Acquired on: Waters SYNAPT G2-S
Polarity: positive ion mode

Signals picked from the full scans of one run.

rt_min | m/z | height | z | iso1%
9.78 | 1020.782 | 8.5e2 | 1 | 35
9.78 | 693.451 | 6.7e2 | - | -
9.78 | 930.733 | 5.9e2 | - | -
9.78 | 705.512 | 4.9e2 | - | -
9.78 | 526.430 | 4.9e2 | - | -
9.79 | 832.635 | 8.2e3 | 1 | 42
9.79 | 728.550 | 9.2e2 | - | -
9.79 | 510.890 | 8.3e2 | 2 | 96
9.79 | 772.578 | 7.3e2 | - | -
9.79 | 816.607 | 6.1e2 | - | -
9.79 | 593.415 | 5.3e2 | 1 | 56
9.79 | 731.521 | 5.0e2 | - | -
9.79 | 551.340 | 4.9e2 | - | -
9.79 | 814.596 | 4.9e2 | - | -
9.81 | 788.608 | 6.9e3 | 1 | 48
9.81 | 495.307 | 6.5e2 | - | -
9.81 | 479.333 | 6.3e2 | - | -
9.81 | 622.443 | 6.3e2 | - | -
9.81 | 685.533 | 3.8e2 | - | -
9.83 | 368.425 | 6.2e3 | 1 | 35
9.83 | 744.582 | 6.1e3 | 1 | 42
9.83 | 425.409 | 1.9e3 | 1 | 23
9.83 | 593.343 | 8.4e2 | - | -
9.83 | 577.367 | 7.3e2 | - | -
9.83 | 668.617 | 5.0e2 | - | -
9.83 | 623.451 | 4.7e2 | - | -
9.83 | 617.401 | 4.4e2 | - | -
9.83 | 596.471 | 4.3e2 | - | -
9.83 | 641.504 | 4.2e2 | - | -
9.83 | 723.538 | 3.8e2 | 2 | 103
9.83 | 539.353 | 3.7e2 | - | -
9.84 | 700.556 | 5.6e3 | - | -
9.84 | 489.291 | 6.5e2 | - | -
9.84 | 727.547 | 4.6e2 | - | -
9.84 | 746.558 | 4.2e2 | - | -
9.84 | 430.384 | 4.1e2 | - | -
9.86 | 656.531 | 5.6e3 | - | -
9.86 | 640.503 | 5.6e2 | - | -
9.88 | 612.505 | 4.5e3 | - | -
9.88 | 565.387 | 1.3e3 | - | -
9.88 | 406.328 | 1.0e3 | - | -
9.88 | 551.334 | 5.9e2 | - | -
9.90 | 568.477 | 4.0e3 | - | -
9.91 | 463.398 | 2.0e3 | - | -
9.91 | 480.426 | 1.9e3 | - | -
9.91 | 507.364 | 5.3e2 | - | -
9.93 | 419.373 | 2.7e3 | - | -
9.93 | 151.097 | 6.6e2 | - | -
9.93 | 533.380 | 5.9e2 | - | -
9.93 | 523.342 | 5.4e2 | - | -
9.93 | 549.351 | 4.6e2 | - | -
9.95 | 149.024 | 3.2e3 | - | -
9.95 | 420.040 | 5.2e2 | - | -
9.98 | 409.272 | 5.5e3 | - | -
9.98 | 548.425 | 2.3e3 | 2 | 70
9.98 | 539.912 | 1.1e3 | 2 | 83
9.98 | 522.596 | 7.3e2 | - | -
9.98 | 1078.819 | 7.2e2 | - | -
9.98 | 194.118 | 4.0e2 | - | -
9.98 | 584.475 | 3.9e2 | - | -
9.99 | 758.221 | 1.9e3 | 1 | 73
9.99 | 913.739 | 6.3e2 | - | -
9.99 | 815.583 | 4.7e2 | - | -
9.99 | 607.359 | 4.3e2 | - | -
9.99 | 820.563 | 3.9e2 | - | -
9.99 | 377.326 | 3.8e2 | - | -
10.01 | 719.522 | 1.3e3 | 1 | 48
10.01 | 566.388 | 8.0e2 | - | -
10.01 | 698.590 | 6.7e2 | 1 | 55
10.01 | 839.290 | 6.5e2 | - | -
10.01 | 663.455 | 6.0e2 | 1 | 57
10.01 | 745.535 | 5.7e2 | - | -
10.01 | 941.778 | 5.7e2 | - | -
10.01 | 701.528 | 5.6e2 | - | -
10.01 | 742.568 | 4.9e2 | - | -
10.01 | 758.573 | 4.7e2 | 1 | 68
10.01 | 675.518 | 4.3e2 | - | -
10.01 | 799.631 | 3.9e2 | - | -
10.01 | 819.613 | 3.9e2 | - | -
10.01 | 488.395 | 3.7e2 | - | -
10.03 | 908.790 | 1.0e3 | - | -
10.03 | 913.747 | 8.9e2 | 1 | 84
10.03 | 936.825 | 7.0e2 | 1 | 50
10.03 | 957.752 | 6.7e2 | - | -
10.03 | 958.750 | 6.6e2 | - | -
10.03 | 236.168 | 6.4e2 | - | -
10.03 | 748.556 | 5.8e2 | - | -
10.03 | 420.344 | 4.7e2 | - | -
10.03 | 577.332 | 4.1e2 | - | -
10.04 | 703.547 | 1.1e3 | 1 | 47
10.04 | 691.492 | 5.3e2 | - | -
10.04 | 908.700 | 4.9e2 | - | -
10.04 | 776.622 | 4.3e2 | - | -
10.04 | 752.561 | 4.2e2 | 2 | 80
10.04 | 722.547 | 4.1e2 | - | -
10.06 | 439.425 | 1.0e3 | - | -
10.06 | 605.401 | 5.8e2 | - | -
10.06 | 482.406 | 4.1e2 | - | -
10.06 | 658.525 | 3.7e2 | - | -
10.08 | 621.372 | 1.3e3 | 1 | 30
10.08 | 645.461 | 9.1e2 | - | -
10.08 | 280.096 | 7.8e2 | - | -
10.08 | 446.976 | 4.2e2 | - | -
10.08 | 689.533 | 4.1e2 | - | -
10.10 | 311.294 | 1.0e3 | - | -
10.10 | 490.424 | 4.2e2 | - | -
10.10 | 598.629 | 4.0e2 | - | -
10.10 | 484.254 | 3.8e2 | - | -
10.11 | 657.490 | 4.2e2 | - | -
10.13 | 473.398 | 2.8e3 | 1 | 31
10.13 | 511.355 | 2.1e3 | 1 | 34
10.13 | 414.430 | 7.0e2 | 1 | 39
10.13 | 964.767 | 5.8e2 | 1 | 52
10.13 | 427.282 | 4.8e2 | - | -
10.13 | 462.287 | 3.9e2 | - | -
10.15 | 794.601 | 5.7e2 | - | -
10.15 | 677.471 | 4.2e2 | - | -
10.15 | 443.256 | 3.7e2 | - | -
10.16 | 684.203 | 3.4e3 | 1 | 61
10.16 | 727.539 | 5.0e2 | - | -
10.16 | 215.125 | 4.9e2 | - | -
10.16 | 563.396 | 3.9e2 | - | -
10.16 | 720.534 | 3.8e2 | - | -
10.18 | 338.342 | 4.3e3 | - | -
10.18 | 569.433 | 4.9e2 | - | -
10.18 | 539.357 | 3.9e2 | - | -
10.20 | 577.446 | 3.1e3 | 2 | 64
10.20 | 814.587 | 7.2e2 | - | -
10.20 | 884.542 | 5.2e2 | - | -
10.20 | 700.568 | 4.5e2 | - | -
10.20 | 271.060 | 4.3e2 | - | -
10.20 | 704.544 | 4.0e2 | - | -
10.20 | 732.583 | 3.8e2 | - | -
10.22 | 568.934 | 7.5e2 | 2 | 55
10.22 | 324.062 | 6.6e2 | - | -
10.22 | 385.273 | 6.4e2 | - | -
10.22 | 965.777 | 5.2e2 | - | -
10.22 | 351.017 | 4.7e2 | - | -
10.22 | 790.585 | 4.4e2 | - | -
10.22 | 771.561 | 4.1e2 | - | -
10.24 | 747.533 | 2.5e3 | 1 | 74
10.24 | 420.042 | 1.1e3 | - | -
10.24 | 745.542 | 6.8e2 | 1 | 65
10.24 | 340.086 | 5.4e2 | - | -
10.24 | 337.105 | 4.9e2 | - | -
10.24 | 720.519 | 4.6e2 | - | -
10.24 | 635.392 | 4.3e2 | - | -
10.24 | 773.618 | 4.2e2 | - | -
10.24 | 865.679 | 4.0e2 | - | -
10.24 | 718.566 | 4.0e2 | - | -
10.24 | 351.100 | 3.8e2 | - | -
10.26 | 725.520 | 4.7e3 | 1 | 39
10.26 | 701.440 | 1.1e3 | - | -
10.26 | 621.362 | 7.2e2 | - | -
10.26 | 729.565 | 5.6e2 | - | -
10.26 | 776.542 | 5.5e2 | 1 | 62
10.26 | 733.509 | 4.9e2 | - | -
10.26 | 440.970 | 3.9e2 | - | -
10.28 | 703.506 | 5.9e3 | 2 | 101
10.28 | 393.300 | 3.8e2 | - | -
10.30 | 635.497 | 4.9e2 | - | -
10.30 | 425.324 | 4.5e2 | - | -
10.30 | 687.516 | 4.1e2 | - | -
10.30 | 712.611 | 3.9e2 | - | -
10.30 | 683.500 | 3.9e2 | - | -
10.31 | 701.530 | 4.3e2 | - | -
10.31 | 579.663 | 4.3e2 | - | -
10.31 | 717.568 | 3.8e2 | - | -
10.33 | 420.345 | 2.0e3 | - | -
10.33 | 421.349 | 1.0e3 | - | -
10.33 | 719.514 | 4.4e2 | - | -
10.33 | 273.168 | 3.9e2 | - | -
10.33 | 827.628 | 3.7e2 | - | -
10.35 | 859.608 | 2.0e3 | - | -
10.35 | 419.315 | 8.7e2 | - | -
10.35 | 507.364 | 7.0e2 | - | -
10.35 | 335.168 | 6.1e2 | - | -
10.35 | 523.338 | 6.0e2 | - | -
10.35 | 255.065 | 4.7e2 | - | -
10.35 | 833.241 | 3.9e2 | - | -
10.38 | 323.059 | 2.7e3 | - | -
10.38 | 584.930 | 1.7e3 | 2 | 77
10.38 | 717.508 | 7.3e2 | - | -
10.38 | 557.409 | 4.7e2 | - | -
10.38 | 534.316 | 4.1e2 | - | -
10.40 | 562.915 | 3.2e3 | 2 | 62
10.40 | 594.453 | 8.0e2 | - | -
10.40 | 460.273 | 5.3e2 | - | -
10.40 | 705.546 | 3.9e2 | - | -
10.42 | 540.903 | 3.2e3 | - | -
10.42 | 484.935 | 5.8e2 | - | -
10.42 | 395.168 | 5.6e2 | - | -
10.42 | 649.410 | 3.9e2 | - | -
10.42 | 686.553 | 3.7e2 | - | -
10.43 | 518.889 | 4.1e3 | 2 | 79
10.43 | 606.467 | 3.5e3 | 2 | 62
10.43 | 443.304 | 5.9e2 | - | -
10.43 | 1046.761 | 5.8e2 | 1 | 73
10.43 | 291.142 | 4.1e2 | - | -
10.45 | 597.953 | 6.5e2 | 2 | 68
10.45 | 382.996 | 6.1e2 | - | -
10.47 | 505.389 | 6.2e3 | 2 | 59
10.47 | 496.876 | 4.7e3 | 2 | 51
10.47 | 1002.731 | 1.5e3 | 1 | 47
10.47 | 578.659 | 6.3e2 | - | -
10.47 | 367.022 | 5.8e2 | - | -
10.47 | 665.388 | 4.1e2 | - | -
10.48 | 948.721 | 4.0e3 | - | -
10.48 | 483.375 | 2.6e3 | - | -
10.48 | 696.650 | 1.5e3 | 1 | 51
10.48 | 587.548 | 8.8e2 | 1 | 39
10.48 | 462.288 | 5.5e2 | - | -
10.48 | 726.624 | 5.3e2 | - | -
10.48 | 469.330 | 4.2e2 | - | -
10.51 | 904.695 | 4.9e3 | - | -
10.51 | 958.706 | 2.8e3 | 1 | 64
10.51 | 345.040 | 5.9e2 | - | -
10.51 | 731.579 | 5.3e2 | - | -
10.51 | 500.908 | 5.2e2 | - | -
10.53 | 860.668 | 7.0e3 | 1 | 45
10.53 | 565.566 | 6.7e2 | 1 | 42
10.53 | 935.603 | 6.7e2 | 1 | 78
10.53 | 747.558 | 6.6e2 | - | -
10.53 | 577.450 | 5.3e2 | - | -
10.53 | 603.524 | 5.2e2 | - | -
10.53 | 863.640 | 4.0e2 | 1 | 58
10.53 | 430.243 | 4.0e2 | - | -
10.53 | 672.538 | 4.0e2 | - | -
10.55 | 816.641 | 5.8e3 | 1 | 38
10.55 | 914.678 | 5.6e3 | 1 | 45
10.55 | 447.405 | 1.3e3 | - | -
10.55 | 705.511 | 5.5e2 | - | -
10.55 | 759.218 | 5.2e2 | - | -
10.55 | 941.782 | 3.9e2 | - | -
10.56 | 859.613 | 6.0e2 | - | -
10.56 | 714.587 | 4.8e2 | - | -
10.56 | 195.123 | 3.9e2 | - | -
10.56 | 658.509 | 3.7e2 | - | -
10.58 | 772.613 | 4.2e3 | 1 | 54
10.58 | 860.612 | 1.4e3 | 1 | 25
10.58 | 891.579 | 1.1e3 | 1 | 43
10.58 | 732.504 | 6.3e2 | - | -
10.58 | 882.594 | 6.1e2 | - | -
10.58 | 340.083 | 4.6e2 | - | -
10.58 | 440.969 | 3.8e2 | - | -
10.60 | 870.652 | 7.7e3 | 1 | 59
10.60 | 610.184 | 5.4e3 | 1 | 61
10.60 | 728.587 | 4.6e3 | - | -
10.60 | 434.362 | 5.9e2 | - | -
10.60 | 598.628 | 4.5e2 | - | -
10.60 | 832.241 | 4.4e2 | 3 | 79
10.60 | 875.608 | 4.3e2 | - | -
10.60 | 587.546 | 3.8e2 | - | -
10.62 | 685.565 | 1.7e3 | - | -
10.62 | 891.594 | 4.6e2 | - | -
10.62 | 506.187 | 4.1e2 | - | -
10.63 | 706.509 | 5.6e2 | - | -
10.63 | 831.580 | 5.4e2 | 1 | 65
10.63 | 683.511 | 4.4e2 | - | -
10.63 | 809.593 | 4.2e2 | - | -
10.63 | 368.425 | 4.0e2 | - | -
10.65 | 640.534 | 3.0e3 | - | -
10.65 | 847.554 | 1.5e3 | 1 | 42
10.65 | 793.579 | 4.0e2 | - | -
10.67 | 596.508 | 2.7e3 | - | -
10.67 | 964.717 | 2.0e3 | - | -
10.67 | 312.363 | 4.1e2 | - | -
10.68 | 552.482 | 2.1e3 | - | -
10.68 | 489.289 | 7.0e2 | - | -
10.68 | 645.466 | 5.9e2 | - | -
10.68 | 453.441 | 5.1e2 | - | -
10.70 | 635.487 | 3.3e3 | 2 | 82
10.70 | 447.404 | 1.8e3 | - | -
10.70 | 720.523 | 6.4e2 | - | -
10.72 | 803.541 | 1.1e3 | - | -
10.72 | 455.313 | 1.1e3 | 1 | 34
10.72 | 666.639 | 7.0e2 | - | -
10.72 | 514.533 | 7.0e2 | - | -
10.72 | 403.378 | 6.7e2 | - | -
10.72 | 787.555 | 6.6e2 | 1 | 61
10.72 | 820.648 | 6.1e2 | - | -
10.72 | 908.701 | 5.0e2 | - | -
10.72 | 834.239 | 3.7e2 | 1 | 76
10.74 | 759.501 | 2.4e3 | 1 | 40
10.74 | 803.528 | 1.9e3 | 1 | 51
10.74 | 743.526 | 1.2e3 | 1 | 56
10.74 | 705.505 | 1.1e3 | - | -
10.74 | 471.287 | 1.0e3 | 1 | 39
10.74 | 721.543 | 6.4e2 | - | -
10.74 | 471.324 | 5.5e2 | - | -
10.74 | 402.360 | 4.2e2 | - | -
10.75 | 908.787 | 6.2e2 | - | -
10.75 | 833.248 | 4.2e2 | - | -
10.75 | 719.510 | 4.1e2 | - | -
10.78 | 715.476 | 2.8e3 | - | -
10.78 | 700.514 | 7.8e2 | - | -
10.78 | 577.449 | 4.7e2 | - | -
10.78 | 150.112 | 4.4e2 | - | -
10.78 | 698.592 | 4.3e2 | - | -
10.78 | 414.269 | 4.0e2 | - | -
10.78 | 614.480 | 4.0e2 | - | -
10.80 | 929.721 | 1.9e3 | - | -
10.80 | 355.285 | 9.7e2 | - | -
10.80 | 721.534 | 5.9e2 | - | -
10.80 | 544.461 | 4.7e2 | - | -
10.80 | 675.515 | 4.5e2 | - | -
10.82 | 719.533 | 6.4e2 | - | -
10.82 | 601.431 | 4.6e2 | - | -
10.82 | 689.538 | 4.2e2 | - | -
10.83 | 663.462 | 6.1e2 | - | -
10.83 | 442.297 | 4.4e2 | - | -
10.83 | 607.473 | 4.3e2 | - | -
10.83 | 839.625 | 4.2e2 | - | -
10.85 | 694.545 | 6.4e3 | 1 | 40
10.85 | 699.502 | 1.9e3 | 1 | 28
10.85 | 655.474 | 1.9e3 | - | -
10.85 | 671.450 | 1.8e3 | 1 | 37
10.85 | 650.520 | 1.6e3 | 1 | 48
10.85 | 716.480 | 1.2e3 | - | -
10.85 | 677.438 | 1.1e3 | 1 | 64
10.85 | 661.466 | 1.1e3 | - | -
10.85 | 691.487 | 8.8e2 | - | -
10.85 | 605.478 | 8.0e2 | - | -
10.85 | 703.448 | 5.3e2 | - | -
10.85 | 884.679 | 5.1e2 | - | -
10.85 | 689.474 | 4.2e2 | - | -
10.85 | 677.517 | 3.8e2 | - | -
10.87 | 688.484 | 1.6e3 | - | -
10.87 | 814.580 | 4.6e2 | - | -
10.87 | 683.515 | 4.0e2 | - | -
10.88 | 523.474 | 7.3e2 | - | -
10.88 | 505.445 | 6.0e2 | - | -
10.88 | 638.480 | 5.5e2 | - | -
10.90 | 621.450 | 1.3e3 | 1 | 38
10.90 | 522.471 | 7.5e2 | - | -
10.90 | 700.569 | 6.3e2 | 1 | 33
10.90 | 745.543 | 5.9e2 | - | -
10.90 | 621.367 | 4.8e2 | - | -
10.90 | 527.430 | 4.3e2 | - | -
10.92 | 611.448 | 8.2e2 | - | -
10.92 | 733.515 | 6.4e2 | - | -
10.92 | 539.384 | 6.1e2 | - | -
10.92 | 431.350 | 4.8e2 | - | -
10.92 | 594.368 | 4.5e2 | - | -
10.92 | 561.360 | 4.5e2 | - | -
10.94 | 840.642 | 2.6e3 | 1 | 43
10.94 | 656.479 | 7.0e2 | - | -
10.94 | 627.424 | 4.7e2 | - | -
10.94 | 734.535 | 3.9e2 | - | -
10.95 | 747.562 | 5.6e2 | - | -
10.97 | 605.486 | 5.1e2 | 1 | 54
10.97 | 656.493 | 4.9e2 | - | -
10.97 | 672.536 | 4.8e2 | - | -
10.97 | 921.743 | 3.8e2 | - | -
10.99 | 506.317 | 7.1e2 | - | -
10.99 | 594.372 | 6.9e2 | - | -
10.99 | 868.643 | 4.9e2 | - | -
10.99 | 964.768 | 4.8e2 | - | -
10.99 | 627.435 | 4.1e2 | - | -
10.99 | 612.452 | 3.9e2 | - | -
11.00 | 664.509 | 3.2e3 | 2 | 79
11.00 | 727.539 | 5.1e2 | - | -
11.00 | 773.610 | 4.5e2 | 1 | 50
11.00 | 731.523 | 4.1e2 | - | -
11.02 | 668.618 | 4.6e3 | 1 | 51
11.02 | 796.615 | 3.3e3 | 1 | 36
11.05 | 485.302 | 7.6e3 | 1 | 28
11.05 | 469.328 | 5.1e3 | 1 | 35
11.05 | 355.283 | 1.1e3 | - | -
11.05 | 447.347 | 8.4e2 | - | -
11.05 | 489.283 | 8.3e2 | - | -
11.05 | 537.534 | 7.7e2 | - | -
11.05 | 915.665 | 6.7e2 | - | -
11.05 | 814.592 | 5.1e2 | 1 | 78
11.05 | 914.676 | 5.0e2 | - | -
11.05 | 689.529 | 4.7e2 | - | -
11.05 | 488.395 | 4.5e2 | - | -
11.05 | 726.527 | 4.4e2 | - | -
11.05 | 689.477 | 4.3e2 | - | -
11.05 | 818.605 | 4.3e2 | 1 | 74
11.05 | 551.371 | 4.1e2 | - | -
11.05 | 537.393 | 3.9e2 | - | -
11.05 | 813.602 | 3.9e2 | - | -
11.05 | 335.125 | 3.8e2 | - | -
11.05 | 677.475 | 3.8e2 | - | -
11.07 | 559.516 | 7.9e2 | - | -
11.07 | 920.739 | 5.2e2 | - | -
11.07 | 575.491 | 5.1e2 | - | -
11.07 | 312.362 | 4.5e2 | - | -
11.08 | 771.561 | 5.4e2 | - | -
11.08 | 523.339 | 4.8e2 | - | -
11.08 | 714.587 | 4.3e2 | - | -
11.10 | 752.587 | 3.0e3 | 1 | 46
11.10 | 357.212 | 8.4e2 | - | -
11.10 | 776.532 | 6.9e2 | - | -
11.10 | 957.754 | 6.3e2 | - | -
11.10 | 553.369 | 4.7e2 | - | -
11.12 | 863.637 | 5.5e2 | - | -
11.12 | 526.430 | 4.9e2 | - | -
11.14 | 577.443 | 3.9e3 | 1 | 37
